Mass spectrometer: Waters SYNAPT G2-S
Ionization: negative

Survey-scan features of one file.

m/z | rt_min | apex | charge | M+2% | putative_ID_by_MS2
254.981 | 0.84 | 6.8e4 | - | - |
175.024 | 0.84 | 1.6e4 | - | - |
154.998 | 0.84 | 5.1e3 | - | - |
134.895 | 0.84 | 2.0e3 | - | - |
218.905 | 0.84 | 1.5e3 | - | - |
191.020 | 0.90 | 9.2e5 | 1 | 1 |
111.009 | 0.90 | 4.0e5 | 1 | - |
173.009 | 0.90 | 3.8e4 | 1 | - |
216.909 | 0.90 | 1.9e4 | - | - |
323.043 | 0.90 | 2.2e3 | - | - |
397.004 | 0.90 | 2.0e3 | - | - |
310.969 | 0.98 | 2.8e4 | - | - |
129.019 | 0.98 | 2.5e4 | - | - |
427.009 | 0.98 | 2.0e4 | 1 | - |
332.951 | 0.98 | 1.5e4 | 1 | - |
430.918 | 0.98 | 6.3e3 | - | - |
619.036 | 0.98 | 5.1e3 | - | - |
452.899 | 0.98 | 3.5e3 | - | - |
457.939 | 0.98 | 3.2e3 | - | - |
363.880 | 0.98 | 2.5e3 | - | - |
151.026 | 0.98 | 2.3e3 | - | - |
348.924 | 0.98 | 2.1e3 | - | - |
292.958 | 0.98 | 1.6e3 | - | - |
342.043 | 1.04 | 1.2e4 | - | - |
387.017 | 1.04 | 7.9e3 | 1 | - |
128.035 | 1.04 | 7.6e3 | - | - |
448.992 | 1.04 | 5.9e3 | - | - |
188.056 | 1.04 | 4.9e3 | - | - |
110.025 | 1.04 | 2.4e3 | - | - |
354.932 | 1.04 | 1.6e3 | - | - |
232.029 | 1.10 | 9.0e3 | - | - |
381.049 | 1.10 | 4.9e3 | 1 | - |
133.050 | 1.10 | 3.5e3 | - | - |
408.999 | 1.10 | 2.5e3 | - | - |
222.992 | 1.18 | 5.3e4 | - | - |
189.040 | 1.18 | 2.1e4 | - | - |
147.030 | 1.18 | 1.5e4 | - | - |
204.981 | 1.18 | 1.3e4 | - | - |
115.003 | 1.18 | 2.7e3 | - | - |
359.097 | 1.18 | 2.5e3 | - | - |
317.050 | 1.18 | 2.4e3 | - | - |
314.940 | 1.18 | 1.9e3 | - | - |
248.969 | 1.18 | 1.9e3 | - | - |
286.104 | 1.18 | 1.4e3 | - | - |
260.023 | 1.24 | 7.2e4 | 1 | 4 | C9H10NO6S-
282.005 | 1.24 | 2.7e4 | 1 | - |
287.043 | 1.24 | 3.9e3 | - | - |
418.109 | 1.24 | 2.9e3 | - | - |
379.972 | 1.24 | 2.3e3 | - | - |
297.978 | 1.24 | 1.9e3 | - | - |
174.077 | 1.24 | 1.6e3 | - | - |
157.014 | 1.24 | 1.6e3 | - | - |
245.114 | 1.24 | 1.6e3 | - | - |
192.981 | 1.32 | 6.0e4 | - | - |
257.077 | 1.32 | 2.0e3 | - | - |
161.046 | 1.37 | 1.0e4 | - | - |
329.049 | 1.37 | 1.8e3 | - | - |
267.073 | 1.37 | 1.5e3 | - | - |
188.002 | 1.45 | 2.4e4 | - | - |
232.028 | 1.45 | 1.7e4 | - | - | C8H10NO5S-
147.066 | 1.45 | 6.5e3 | - | - |
660.233 | 1.45 | 6.5e3 | - | - |
133.051 | 1.45 | 3.5e3 | - | - |
152.072 | 1.45 | 1.8e3 | - | - |
204.981 | 1.51 | 1.4e5 | - | - |
125.024 | 1.51 | 1.4e4 | - | - |
319.067 | 1.51 | 1.3e4 | 1 | - |
173.093 | 1.51 | 6.5e3 | - | - |
142.051 | 1.51 | 4.8e3 | - | - |
103.040 | 1.51 | 2.7e3 | - | - |
202.018 | 1.51 | 2.6e3 | - | - |
172.061 | 1.51 | 2.6e3 | - | - |
341.048 | 1.51 | 2.1e3 | - | - |
273.062 | 1.51 | 1.6e3 | - | - |
215.103 | 1.57 | 4.0e4 | - | - |
405.100 | 1.57 | 2.1e4 | - | - |
451.106 | 1.57 | 1.1e4 | 1 | - |
441.077 | 1.57 | 8.6e3 | 1 | 45 |
503.071 | 1.57 | 6.4e3 | 1 | - |
509.147 | 1.57 | 2.6e3 | - | - |
467.075 | 1.57 | 1.6e3 | - | - |
481.087 | 1.57 | 1.5e3 | - | - |
383.119 | 1.65 | 3.7e5 | 1 | 2 |
298.042 | 1.65 | 3.4e4 | - | - |
162.023 | 1.65 | 1.6e4 | - | - |
234.992 | 1.65 | 5.4e3 | - | - |
116.017 | 1.65 | 4.9e3 | - | - |
300.039 | 1.65 | 3.5e3 | - | - |
218.997 | 1.71 | 1.6e5 | - | - |
379.160 | 1.71 | 9.6e3 | - | - |
203.997 | 1.71 | 7.4e3 | - | - |
246.044 | 1.71 | 6.2e3 | - | - |
265.093 | 1.71 | 4.9e3 | - | - |
202.072 | 1.71 | 2.3e3 | - | - |
129.020 | 1.71 | 2.0e3 | - | - |
147.066 | 1.79 | 1.5e4 | - | - |
205.035 | 1.79 | 8.6e3 | - | - |
111.009 | 1.79 | 7.1e3 | - | - |
286.037 | 1.79 | 6.0e3 | - | - |
263.023 | 1.79 | 4.8e3 | - | - |
